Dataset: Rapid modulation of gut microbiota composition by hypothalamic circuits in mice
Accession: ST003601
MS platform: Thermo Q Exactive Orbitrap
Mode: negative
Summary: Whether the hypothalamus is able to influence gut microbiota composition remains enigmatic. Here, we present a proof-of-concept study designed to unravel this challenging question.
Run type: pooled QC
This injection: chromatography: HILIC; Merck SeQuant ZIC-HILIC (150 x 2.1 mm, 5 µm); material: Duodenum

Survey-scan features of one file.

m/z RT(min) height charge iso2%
341.110 11.08 6.7e5 - -
377.086 11.08 5.4e5 - -
160.063 11.08 4.7e5 - -
102.021 11.08 4.1e5 - -
91.027 11.08 3.9e5 - -
201.125 11.08 1.8e5 - -
185.094 11.08 1.0e5 - -
192.067 11.08 8.5e4 - -
186.078 11.08 3.0e4 - -
72.009 11.13 8.1e5 - -
140.987 11.13 7.6e5 - -
128.934 11.13 5.2e5 - -
274.141 11.13 4.8e5 - -
345.178 11.13 4.7e5 - -
82.955 11.13 3.5e5 - -
218.964 11.13 3.4e5 - -
98.950 11.13 3.3e5 - -
165.042 11.13 3.0e5 - -
232.932 11.13 2.9e5 1 -
68.996 11.13 2.8e5 - -
500.247 11.13 2.6e5 - -
119.049 11.13 2.6e5 - -
172.959 11.13 2.4e5 - -
375.189 11.13 2.2e5 - -
229.937 11.13 1.9e5 - -
190.019 11.13 1.8e5 - -
192.034 11.13 1.6e5 - -
203.937 11.13 1.6e5 - -
90.982 11.13 1.5e5 - -
145.052 11.13 1.3e5 - -
514.284 11.13 1.1e5 - -
686.144 11.13 9.8e4 - -
130.931 11.13 9.3e4 - -
84.010 11.13 8.4e4 - -
152.997 11.13 7.4e4 - -
186.935 11.13 7.0e4 - -
286.141 11.13 6.4e4 - -
196.029 11.19 5.2e5 - -
237.088 11.19 5.1e5 - -
173.010 11.19 4.5e5 - -
155.000 11.19 3.7e5 - -
187.943 11.19 3.3e5 - -
302.136 11.19 2.1e5 - -
175.026 11.19 2.0e5 - -
357.178 11.19 1.8e5 - -
302.047 11.19 1.7e5 - -
71.014 11.19 1.7e5 - -
260.125 11.19 1.6e5 - -
84.952 11.19 1.4e5 - -
416.215 11.19 1.3e5 - -
301.152 11.19 1.1e5 - -
372.189 11.19 1.1e5 - -
147.031 11.19 9.7e4 - -
315.168 11.19 9.0e4 - -
126.021 11.19 8.7e4 - -
402.200 11.19 8.3e4 - -
215.141 11.19 8.2e4 - -
233.930 11.19 8.2e4 - -
159.067 11.19 7.8e4 - -
72.993 11.19 7.5e4 - -
373.174 11.19 6.8e4 - -
91.991 11.19 6.6e4 - -
267.953 11.19 6.2e4 - -
135.972 11.19 6.0e4 - -
185.058 11.19 5.7e4 - -
144.047 11.19 4.7e4 - -
90.981 11.24 4.2e5 - -
91.028 11.24 2.8e5 - -
144.068 11.24 1.2e5 - -
214.024 11.29 2.4e5 - -
141.032 11.29 4.2e4 - -
281.249 11.29 3.9e4 - -
130.052 11.35 3.1e5 - -
173.094 11.35 2.5e5 - -
273.020 11.35 2.4e5 - -
146.029 11.35 1.8e5 - -
267.072 11.35 8.3e4 - -
146.940 11.35 7.4e4 - -
109.042 11.35 4.8e4 - -
121.006 11.35 4.7e4 - -
171.067 11.35 3.4e4 - -
78.959 11.40 6.9e5 - -
203.104 11.40 6.8e5 - -
156.992 11.40 3.7e5 - -
187.110 11.40 3.5e5 - -
178.974 11.40 3.3e5 - -
102.021 11.40 3.2e5 - -
361.173 11.40 1.5e5 - -
122.026 11.40 7.7e4 - -
146.967 11.45 6.5e5 - -
221.061 11.45 5.0e5 - -
68.996 11.45 3.3e5 - -
86.000 11.45 3.2e5 - -
116.037 11.45 2.5e5 - -
82.955 11.45 1.7e5 - -
66.010 11.45 1.3e5 - -
182.982 11.45 1.3e5 - -
169.052 11.45 1.2e5 - -
63.962 11.45 8.7e4 - -
64.970 11.45 5.9e4 - -
227.141 11.45 4.9e4 - -
160.045 11.45 3.6e4 - -
195.052 11.50 6.7e5 - -
115.005 11.50 5.9e5 - -
193.036 11.50 5.8e5 - -
142.052 11.50 2.5e5 - -
71.014 11.50 1.9e5 - -
175.026 11.50 1.4e5 - -
313.239 11.50 1.3e5 - -
187.098 11.50 1.2e5 - -
171.079 11.50 1.1e5 - -
254.981 11.50 7.0e4 - -
173.058 11.50 6.1e4 - -
125.026 11.50 6.0e4 - -
308.099 11.50 5.9e4 - -
222.027 11.50 3.2e4 - -
168.029 11.56 4.0e5 - -
346.056 11.61 4.2e5 1 -
792.862 11.66 6.2e5 - -
102.958 11.66 4.7e5 - -
157.013 11.66 3.4e5 - -
860.850 11.66 2.5e5 - -
262.976 11.66 2.1e5 - -
466.939 11.66 1.2e5 - -
306.919 11.66 9.4e4 - -
91.991 11.66 8.7e4 - -
88.005 11.66 5.9e4 - -
333.938 11.66 5.6e4 - -
225.000 11.66 5.5e4 - -
442.894 11.66 5.5e4 - -
387.115 11.72 7.1e5 1 -
112.982 11.72 5.4e5 - -
455.102 11.72 3.4e5 - -
690.880 11.72 2.8e5 - -
127.003 11.72 2.3e5 - -
330.964 11.72 1.6e5 - -
62.241 11.72 1.2e5 - -
398.951 11.72 1.1e5 - -
534.924 11.72 1.0e5 - -
113.001 11.72 7.6e4 - -
194.989 11.72 6.5e4 - -
84.991 11.77 1.6e5 - -
181.038 11.77 5.7e4 - -
323.029 11.83 6.0e5 - -
417.012 11.83 4.8e5 - -
391.016 11.83 1.8e5 - -
265.950 11.83 6.9e4 - -
127.053 11.88 1.6e5 - -
313.099 11.88 3.4e4 - -
74.025 11.93 5.5e5 - -
399.275 11.93 1.8e5 - -
177.041 11.93 5.1e4 - -
189.089 11.99 7.2e5 - -
68.996 11.99 3.2e5 - -
193.036 11.99 2.9e5 - -
267.021 11.99 2.2e5 - -
307.997 11.99 1.9e5 - -
164.040 11.99 1.7e5 - -
269.088 11.99 7.6e4 - -
140.037 11.99 7.0e4 - -
289.068 11.99 4.6e4 - -
138.032 11.99 4.2e4 - -
216.024 12.04 4.3e5 - -
114.021 12.04 2.0e5 - -
226.039 12.04 1.2e5 - -
98.950 12.04 7.3e4 - -
308.099 12.04 3.8e4 - -
295.228 12.04 3.5e4 - -
108.044 12.09 5.9e5 - -
201.089 12.09 2.0e5 - -
130.063 12.09 1.5e5 - -
72.009 12.09 6.1e4 - -
200.018 12.15 4.0e5 - -
222.000 12.15 2.7e5 - -
207.045 12.15 2.2e5 - -
217.008 12.15 2.2e5 - -
505.226 12.15 1.9e5 - -
238.994 12.15 1.6e5 - -
289.987 12.15 1.3e5 - -
306.981 12.15 6.0e4 - -
239.078 12.15 5.1e4 - -
82.947 12.15 3.3e4 - -
150.993 12.15 2.1e4 - -
91.027 12.20 3.3e5 - -
347.157 12.20 9.9e4 - -
566.278 12.20 8.3e4 - -
124.042 12.20 7.2e4 - -
96.010 12.20 6.8e4 - -
304.078 12.20 5.7e4 - -
126.906 12.20 3.6e4 - -
255.010 12.20 3.4e4 - -
141.021 12.20 2.2e4 - -
219.099 12.26 6.0e5 - -
172.959 12.26 2.0e5 - -
182.998 12.26 1.1e5 - -
197.964 12.26 8.2e4 - -
617.156 12.26 5.2e4 - -
167.933 12.26 4.9e4 - -
450.286 12.26 4.5e4 - -
117.057 12.26 4.4e4 - -
